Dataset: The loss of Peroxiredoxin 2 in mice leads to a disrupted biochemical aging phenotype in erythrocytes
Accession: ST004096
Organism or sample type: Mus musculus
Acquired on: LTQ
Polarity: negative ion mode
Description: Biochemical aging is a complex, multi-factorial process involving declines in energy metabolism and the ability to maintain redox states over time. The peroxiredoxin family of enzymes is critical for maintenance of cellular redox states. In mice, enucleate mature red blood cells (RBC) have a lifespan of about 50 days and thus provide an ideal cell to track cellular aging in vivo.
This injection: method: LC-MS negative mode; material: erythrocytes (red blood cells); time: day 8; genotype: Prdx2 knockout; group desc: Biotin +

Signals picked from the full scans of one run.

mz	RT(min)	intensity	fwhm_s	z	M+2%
627.3	5.75	1.8e4	7	-	-
833.7	5.75	6.4e4	8	-	-
293.3	5.75	2.3e4	2	1	-
528.3	5.76	2.6e4	2	1	-
778.1	5.76	2.3e4	9	-	-
339.4	5.76	2.0e4	5	-	-
593.9	5.76	1.5e4	2	-	-
452.4	5.77	1.3e4	2	-	-
331.3	5.77	1.2e5	32	-	-
245.2	5.77	4.7e4	2	1	-
443.2	5.77	2.5e4	4	1	-
861.2	5.77	1.8e4	18	-	-
774.7	5.77	1.7e4	8	-	-
329.4	5.77	1.4e4	5	-	-
777.0	5.78	4.5e4	11	-	-
740.5	5.78	2.1e4	9	-	-
773.6	5.78	1.5e4	13	-	-
536.6	5.79	2.6e4	10	1	-
786.4	5.79	2.5e4	6	1	-
299.3	5.79	1.6e4	5	-	-
764.3	5.79	1.6e4	11	-	-
807.7	5.80	2.2e4	2	-	-
565.6	5.81	1.9e4	16	1	-
710.9	5.82	6.5e4	2	1	13
738.5	5.82	3.5e4	9	1	-
763.0	5.82	3.3e4	11	-	-
478.4	5.82	3.3e4	2	1	21
808.1	5.82	2.0e4	7	-	-
696.9	5.82	1.8e4	1	-	-
105.9	5.82	2.1e4	3	-	-
405.5	5.82	1.8e4	33	-	-
662.7	5.82	1.6e4	23	-	-
445.4	5.83	1.1e5	39	-	-
403.4	5.83	7.4e4	38	-	-
564.5	5.83	4.5e4	14	-	-
332.4	5.83	3.5e4	31	-	-
392.8	5.84	1.5e4	5	1	-
593.9	5.84	1.4e4	2	-	-
621.7	5.84	1.3e4	23	-	-
459.5	5.85	1.4e4	12	-	-
